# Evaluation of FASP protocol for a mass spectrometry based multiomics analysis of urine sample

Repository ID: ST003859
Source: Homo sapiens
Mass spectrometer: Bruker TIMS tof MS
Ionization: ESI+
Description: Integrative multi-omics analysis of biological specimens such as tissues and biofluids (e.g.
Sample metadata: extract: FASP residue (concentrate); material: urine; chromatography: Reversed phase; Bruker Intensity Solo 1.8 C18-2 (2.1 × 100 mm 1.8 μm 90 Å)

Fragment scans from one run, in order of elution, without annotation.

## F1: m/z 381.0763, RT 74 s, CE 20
58.073:43 68.050:33 114.065:100 136.045:45 136.928:36 142.050:30 164.925:28 185.028:42 230.998:38 322.167:41

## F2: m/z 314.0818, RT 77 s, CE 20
62.980:25 72.081:26 73.028:26 135.051:29 159.018:26 176.029:24 201.032:34 203.148:25 296.069:25 314.084:100

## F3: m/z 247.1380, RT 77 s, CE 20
43.017:23 44.049:100 60.080:19 61.028:14 62.982:8 70.065:15 74.023:8 114.065:19 130.121:9 136.048:10

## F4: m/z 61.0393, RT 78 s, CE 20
44.012:100

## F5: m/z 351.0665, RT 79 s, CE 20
40.961:75 72.945:65 120.027:70 133.094:100 144.991:60 151.034:68 186.942:59 237.053:59 277.086:60 351.070:100

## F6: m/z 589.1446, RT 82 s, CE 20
158.125:46 164.068:58 203.051:58 243.071:55 245.081:41 274.092:95 298.050:66 535.113:91 571.140:48 589.144:100

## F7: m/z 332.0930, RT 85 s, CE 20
61.039:100 141.066:78 183.050:78 209.028:91 210.070:95 212.100:100 234.072:84 244.076:100 314.115:100 332.093:93

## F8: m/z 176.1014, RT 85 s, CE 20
41.038:25 43.017:21 43.029:32 44.997:17 57.071:13 58.066:18 60.055:22 71.049:100 102.093:13 130.096:40

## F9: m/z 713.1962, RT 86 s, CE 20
126.057:28 138.053:46 168.065:42 381.138:39 405.028:30 422.105:50 423.106:33 450.015:29 452.021:28 713.196:100

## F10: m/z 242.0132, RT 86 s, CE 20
44.979:100 47.989:26 55.017:50 55.053:25 56.049:43 70.065:23 74.006:31 78.966:56 110.070:26 120.011:26

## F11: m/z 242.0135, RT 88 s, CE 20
41.039:23 44.979:100 45.988:19 46.994:27 56.049:32 61.040:19 74.006:52 74.990:30 78.967:52 120.008:22

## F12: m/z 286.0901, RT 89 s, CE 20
44.012:7 44.049:14 47.989:10 57.034:7 74.006:11 82.065:13 110.059:100 111.055:13 144.101:17 170.061:7

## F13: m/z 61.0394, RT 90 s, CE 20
42.674:11 44.048:100 44.059:40 48.359:11

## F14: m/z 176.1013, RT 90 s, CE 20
41.041:48 45.037:40 46.065:54 58.064:37 70.065:100 71.048:91 72.053:59 83.012:42 116.035:48 130.121:48

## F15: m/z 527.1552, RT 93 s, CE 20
56.050:25 126.055:19 145.088:29 195.957:19 238.039:19 293.110:22 314.076:24 347.089:25 365.102:25 527.157:100

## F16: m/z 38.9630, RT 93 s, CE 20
53.169:100 74.621:100 100.944:100 103.170:100 206.590:100 212.776:100 358.315:100 404.452:100

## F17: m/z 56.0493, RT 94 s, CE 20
56.010:97 56.049:100

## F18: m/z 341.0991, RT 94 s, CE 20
43.020:87 45.033:66 57.033:81 58.994:100 69.032:51 81.034:73 110.073:53 179.047:92 203.046:91 245.110:57

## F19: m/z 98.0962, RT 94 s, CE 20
42.034:100 70.065:99 74.019:7

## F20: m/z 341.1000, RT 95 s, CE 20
42.036:30 43.021:32 60.044:30 69.032:34 70.064:38 85.027:31 127.039:30 162.021:33 179.047:100 203.047:43

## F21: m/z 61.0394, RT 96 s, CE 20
44.049:100 46.213:16

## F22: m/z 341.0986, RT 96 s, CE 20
45.034:43 55.018:40 61.028:100 70.066:47 85.028:46 116.070:44 127.039:58 156.074:48 179.050:81 220.073:41

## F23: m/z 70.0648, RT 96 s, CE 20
42.034:100 42.042:30 70.064:39

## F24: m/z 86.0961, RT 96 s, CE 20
41.039:100 47.005:56 47.593:11 86.099:63

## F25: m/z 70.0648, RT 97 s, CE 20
42.033:100 53.002:22 54.300:9

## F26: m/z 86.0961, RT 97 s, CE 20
41.039:77 42.033:35 44.979:29 68.058:28 69.070:100 86.098:17

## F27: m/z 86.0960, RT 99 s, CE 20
41.015:21 41.039:52 41.046:35 42.032:53 44.049:36 53.001:46 61.011:30 69.007:35 86.096:100

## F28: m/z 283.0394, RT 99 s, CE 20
42.034:39 43.018:86 45.034:53 46.030:40 55.017:30 74.006:100 112.037:29 130.048:57 162.022:98 164.038:48

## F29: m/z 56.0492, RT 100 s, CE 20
55.956:100

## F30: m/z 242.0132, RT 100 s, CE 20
42.033:25 43.017:54 44.048:35 44.979:99 68.049:35 74.007:63 78.967:100 84.081:27 121.014:36 152.967:31

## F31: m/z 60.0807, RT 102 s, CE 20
43.017:17 43.028:12 43.450:5 44.012:18 44.049:100 45.047:7 45.057:8 47.966:14

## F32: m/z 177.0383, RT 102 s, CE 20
53.976:19 57.053:46 62.990:100 70.065:71 80.049:92 84.084:77 121.132:19

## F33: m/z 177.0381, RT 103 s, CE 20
43.017:100 44.979:47 49.633:9 70.064:27 102.749:9 103.345:9 108.505:9 116.540:9

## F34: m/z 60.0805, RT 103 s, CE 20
42.430:4 43.029:63 44.049:100 45.057:52 45.974:21 49.952:4 49.981:4 53.002:27 60.081:58

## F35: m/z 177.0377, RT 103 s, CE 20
55.018:27 55.053:100 57.034:79 61.027:77 64.931:19 70.066:100 83.011:62 132.065:90 164.897:19

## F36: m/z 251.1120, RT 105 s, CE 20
53.039:100 60.045:29 60.992:25 110.071:41 128.038:20 160.075:37 166.980:6 187.023:57 195.181:6 208.265:6

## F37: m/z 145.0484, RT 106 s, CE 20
42.034:39 43.017:100 44.049:20 57.033:15 58.064:36 59.072:24 68.049:15 72.056:10 84.081:18 85.027:26

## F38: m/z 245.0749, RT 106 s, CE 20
41.039:88 42.033:51 54.034:76 55.018:100 56.049:34 57.034:60 61.028:42 125.032:43 155.045:53 163.050:43

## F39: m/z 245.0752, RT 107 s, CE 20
41.038:32 43.017:54 44.049:58 54.033:81 55.017:100 56.049:43 57.033:31 125.034:53 155.043:86 191.044:58

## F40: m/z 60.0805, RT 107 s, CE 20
43.029:5 43.050:7 44.050:100 45.057:23 60.082:13

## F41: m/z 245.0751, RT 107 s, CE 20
41.038:42 43.018:31 44.049:100 54.033:63 55.017:53 72.043:27 125.033:34 155.044:38 163.048:40 191.042:45

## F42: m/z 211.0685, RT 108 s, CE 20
41.043:42 43.019:54 45.039:39 55.017:100 71.050:51 74.006:96 96.067:45 97.027:52 120.010:43 124.085:97

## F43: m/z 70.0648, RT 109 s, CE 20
41.039:63 42.035:69 43.682:14 55.931:54 70.067:100

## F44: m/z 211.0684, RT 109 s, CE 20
43.036:27 45.051:24 55.019:100 68.049:40 74.006:35 74.024:26 97.028:37 120.012:25 124.087:48 170.090:24

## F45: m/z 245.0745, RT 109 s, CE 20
43.018:48 44.049:32 53.038:35 54.033:98 55.018:100 125.033:66 155.043:58 167.044:33 179.044:31 191.044:83

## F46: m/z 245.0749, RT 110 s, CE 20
43.018:36 54.034:64 55.018:100 68.049:32 82.028:31 125.033:62 155.044:53 163.049:33 191.043:55 209.054:33

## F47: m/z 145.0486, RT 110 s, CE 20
42.034:80 43.018:88 43.028:25 44.050:31 57.033:49 58.065:90 59.073:22 84.081:27 85.028:100 85.084:28

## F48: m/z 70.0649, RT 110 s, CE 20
43.416:21 53.039:100 54.432:21 70.064:76

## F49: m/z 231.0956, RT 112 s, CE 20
43.017:90 53.039:44 56.049:55 70.065:100 71.048:28 88.039:55 116.069:69 153.064:29 196.059:57 213.052:32

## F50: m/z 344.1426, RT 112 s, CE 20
57.034:5 95.058:11 112.086:8 150.101:4 168.111:100 169.034:11 169.116:5 203.138:11 204.121:6

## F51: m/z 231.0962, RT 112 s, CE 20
43.018:46 44.049:48 58.995:26 70.064:84 71.068:25 88.039:34 116.069:100 125.069:41 171.073:27 196.058:61

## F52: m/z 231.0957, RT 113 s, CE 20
43.018:100 46.030:25 53.038:34 67.044:15 70.064:55 81.035:19 84.080:24 88.039:28 116.068:19 196.059:40

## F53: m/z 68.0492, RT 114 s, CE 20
40.808:12 41.027:54 41.038:100 42.034:76 54.011:61 63.369:12 68.049:72

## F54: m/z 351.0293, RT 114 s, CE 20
43.017:30 56.053:19 71.049:18 85.027:100 140.016:20 141.015:17 166.964:17 171.064:46 204.012:18 231.068:18

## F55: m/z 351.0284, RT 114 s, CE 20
42.035:36 44.049:41 59.998:29 60.080:96 85.028:100 154.049:30 171.064:98 186.023:87 188.035:50 230.555:31

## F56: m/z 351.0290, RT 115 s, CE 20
43.018:86 45.034:57 46.028:55 60.081:62 85.028:100 114.056:72 141.016:94 171.069:57 186.020:87 188.041:53

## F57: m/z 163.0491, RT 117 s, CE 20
44.013:100 65.037:32 110.058:58 129.846:11 163.051:50

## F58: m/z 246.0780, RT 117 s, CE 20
43.017:42 54.034:77 55.018:100 65.038:33 125.034:68 148.039:32 155.044:65 163.049:36 167.044:40 191.044:59

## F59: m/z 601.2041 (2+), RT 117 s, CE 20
69.089:29 114.065:100 126.055:44 138.054:59 164.070:26 181.067:26 186.076:45 204.085:96 277.090:31 357.048:30

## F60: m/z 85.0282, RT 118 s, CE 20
44.998:64 54.033:38 56.048:68 57.032:100 66.890:10 68.050:39 69.056:53

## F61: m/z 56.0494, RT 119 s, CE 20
55.087:14 55.934:100 56.048:80

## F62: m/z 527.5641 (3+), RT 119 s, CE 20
60.043:83 61.027:100 69.008:44 70.067:48 114.066:35 151.037:43 182.046:44 409.707:35 569.270:56 932.484:36

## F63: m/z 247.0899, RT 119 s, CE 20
42.033:68 54.033:86 57.033:62 58.064:63 69.033:63 70.066:63 126.054:100 180.047:61 188.092:76 192.047:67

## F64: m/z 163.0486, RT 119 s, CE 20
69.035:100 92.066:83 97.087:17 163.051:90

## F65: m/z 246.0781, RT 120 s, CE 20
43.017:32 54.033:64 55.018:100 56.050:45 125.035:50 155.043:80 167.044:34 179.044:39 191.044:36 209.054:31

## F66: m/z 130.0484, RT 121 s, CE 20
41.042:45 42.033:47 51.022:39 56.050:100 60.044:17 96.645:7 124.627:7

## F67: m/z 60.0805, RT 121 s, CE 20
44.049:100

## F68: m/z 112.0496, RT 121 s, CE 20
42.035:96 52.020:87 56.050:82 68.049:76 95.024:100 112.047:60

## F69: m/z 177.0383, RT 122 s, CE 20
42.818:12 43.017:100 47.947:12 70.063:86 75.640:12 78.945:12 80.049:67 100.073:15 140.087:12

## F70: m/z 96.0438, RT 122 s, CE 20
41.040:80 55.055:100 68.049:58

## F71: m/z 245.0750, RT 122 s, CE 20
43.018:53 44.049:45 54.034:69 55.018:100 65.038:40 125.033:59 155.044:70 167.044:50 191.044:71 209.053:39

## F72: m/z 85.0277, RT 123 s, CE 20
42.035:64 44.038:16 56.189:17 57.033:71 57.052:100 59.975:16 68.050:79

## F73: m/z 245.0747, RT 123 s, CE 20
41.039:27 43.018:31 54.034:70 55.017:100 82.028:32 125.033:38 155.044:37 163.049:27 167.043:54 191.044:60

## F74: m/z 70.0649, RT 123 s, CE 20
41.044:63 54.000:50 70.064:100

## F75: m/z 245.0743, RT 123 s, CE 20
54.034:95 55.018:98 56.050:41 82.028:43 125.034:82 155.044:68 163.049:40 167.045:50 191.044:100 209.054:39

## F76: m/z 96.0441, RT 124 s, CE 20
47.260:16 52.030:98 68.049:100 80.049:82 91.667:16

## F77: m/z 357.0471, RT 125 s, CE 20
42.034:37 44.050:32 46.995:73 70.064:59 73.040:57 102.000:37 114.065:100 182.127:42 229.154:46 262.140:36

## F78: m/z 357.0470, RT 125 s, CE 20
72.080:14 98.035:12 110.071:14 113.056:11 114.065:100 117.053:10 126.089:10 129.057:10 169.060:14 217.152:18

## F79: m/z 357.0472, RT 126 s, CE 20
69.033:32 70.065:62 114.065:100 129.101:45 136.076:31 142.084:27 182.080:34 182.128:31 217.130:24 229.154:27

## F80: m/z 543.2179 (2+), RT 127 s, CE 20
85.028:50 86.060:44 136.062:62 145.051:40 145.098:45 156.075:40 181.070:55 270.133:50 381.668:79 761.326:100

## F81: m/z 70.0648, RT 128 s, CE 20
41.038:24 42.041:9 43.036:11 43.054:27 70.065:100

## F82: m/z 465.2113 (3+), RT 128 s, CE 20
45.034:39 53.038:29 85.028:42 127.037:100 128.071:34 145.047:27 145.096:45 181.071:30 502.256:28 746.413:30

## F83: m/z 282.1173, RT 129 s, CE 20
109.049:4 133.050:6 150.076:100 151.079:7

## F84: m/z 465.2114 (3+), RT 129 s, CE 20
43.017:52 45.033:58 85.027:100 109.028:69 145.097:63 167.081:69 336.012:41 412.715:44 574.254:49 746.408:46

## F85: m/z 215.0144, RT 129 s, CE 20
58.065:58 58.071:11 70.065:29 72.080:100 83.071:15 100.073:16 112.074:17 123.096:10 169.128:11 171.076:20

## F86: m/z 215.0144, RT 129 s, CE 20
41.039:10 42.034:24 44.049:8 45.053:9 57.057:12 58.065:10 60.082:12 70.064:15 72.081:100 81.033:7

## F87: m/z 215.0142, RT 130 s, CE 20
42.033:14 44.049:17 56.049:11 58.065:21 72.080:100 73.084:7 95.059:5

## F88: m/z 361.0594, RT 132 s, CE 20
43.029:5 126.028:14 141.039:15 152.008:12 169.034:100 170.037:7

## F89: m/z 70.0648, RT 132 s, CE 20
41.039:40 43.054:35 45.464:6 53.013:96 70.065:100

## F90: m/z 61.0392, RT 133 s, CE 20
42.405:13 44.048:83 44.059:70 45.068:52 56.660:13 61.037:100

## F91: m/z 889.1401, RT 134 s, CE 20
169.035:100 170.037:11 337.061:21 361.059:11 505.088:5

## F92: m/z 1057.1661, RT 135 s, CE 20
169.034:100 337.061:42 338.062:4 361.060:15 505.089:30 506.092:6 529.086:12 673.117:5

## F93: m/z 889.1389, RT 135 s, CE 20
169.034:100 170.038:6 337.060:19 361.059:14 505.090:4

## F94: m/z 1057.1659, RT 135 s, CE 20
169.034:100 170.038:5 337.061:49 338.065:6 361.060:16 505.089:30 506.092:6 529.087:8 673.116:4

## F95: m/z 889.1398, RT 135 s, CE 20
169.035:100 170.038:5 337.061:18 361.060:18 505.089:10

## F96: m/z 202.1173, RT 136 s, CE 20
41.039:34 42.034:16 44.049:25 46.065:100 47.062:13 55.054:28 70.065:83 71.060:82 72.045:21 160.060:28

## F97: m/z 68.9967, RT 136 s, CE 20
40.995:8 41.014:46 49.123:18 53.035:53 68.998:100

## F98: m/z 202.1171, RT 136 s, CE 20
43.017:24 44.049:26 46.065:100 55.029:15 56.049:24 70.064:74 71.049:16 71.060:93 84.045:19 102.088:14

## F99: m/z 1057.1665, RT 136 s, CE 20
169.034:100 170.035:6 337.061:51 338.063:8 361.060:13 505.088:36 506.092:7 529.088:11 673.115:7

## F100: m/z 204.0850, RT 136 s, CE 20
41.038:41 42.042:47 46.064:43 52.017:39 56.049:36 68.050:57 80.052:32 84.043:100 142.049:33 186.075:66

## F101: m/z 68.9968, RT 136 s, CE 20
41.007:34 41.013:84 41.026:23 53.013:61 56.216:6 68.997:100

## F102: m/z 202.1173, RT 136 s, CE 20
41.038:30 43.054:21 44.049:31 46.065:100 57.033:19 68.050:18 70.064:47 71.060:59 114.054:13 202.117:26

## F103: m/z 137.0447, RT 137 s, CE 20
55.029:98 56.919:20 68.996:96 119.035:100

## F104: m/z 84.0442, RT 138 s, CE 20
41.038:100 53.001:19 56.018:62 56.049:81

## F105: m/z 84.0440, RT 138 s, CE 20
41.038:42 56.050:100 70.063:10 77.007:10

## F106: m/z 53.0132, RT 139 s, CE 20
53.002:100

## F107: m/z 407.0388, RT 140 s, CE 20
215.014:100 216.017:4

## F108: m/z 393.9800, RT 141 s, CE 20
73.942:54 116.070:100 131.949:72 174.048:72 196.071:49 212.005:68 213.010:94 239.965:51 272.069:53 379.024:49

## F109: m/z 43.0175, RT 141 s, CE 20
43.029:100

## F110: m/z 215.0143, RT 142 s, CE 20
42.033:16 44.049:13 57.056:5 72.080:100

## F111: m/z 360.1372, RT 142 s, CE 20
43.029:5 56.049:8 126.029:9 141.040:14 152.008:9 169.035:100

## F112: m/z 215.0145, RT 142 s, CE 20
72.080:100

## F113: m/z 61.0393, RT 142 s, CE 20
59.817:15 61.040:100

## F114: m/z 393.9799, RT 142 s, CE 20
43.018:100 99.003:44 110.070:61 114.066:43 128.952:47 155.949:51 156.079:47 171.945:46 186.073:55 199.085:64

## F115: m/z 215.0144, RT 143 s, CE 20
44.050:9 57.057:7 72.080:100

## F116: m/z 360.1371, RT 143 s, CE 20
55.029:4 56.049:14 98.034:4 126.029:7 141.039:11 152.008:13 169.034:100 170.037:4

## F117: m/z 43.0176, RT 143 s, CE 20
42.022:100 43.017:76 43.029:84

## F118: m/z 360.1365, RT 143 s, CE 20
43.029:5 56.049:16 126.029:13 141.040:11 152.008:13 169.035:100
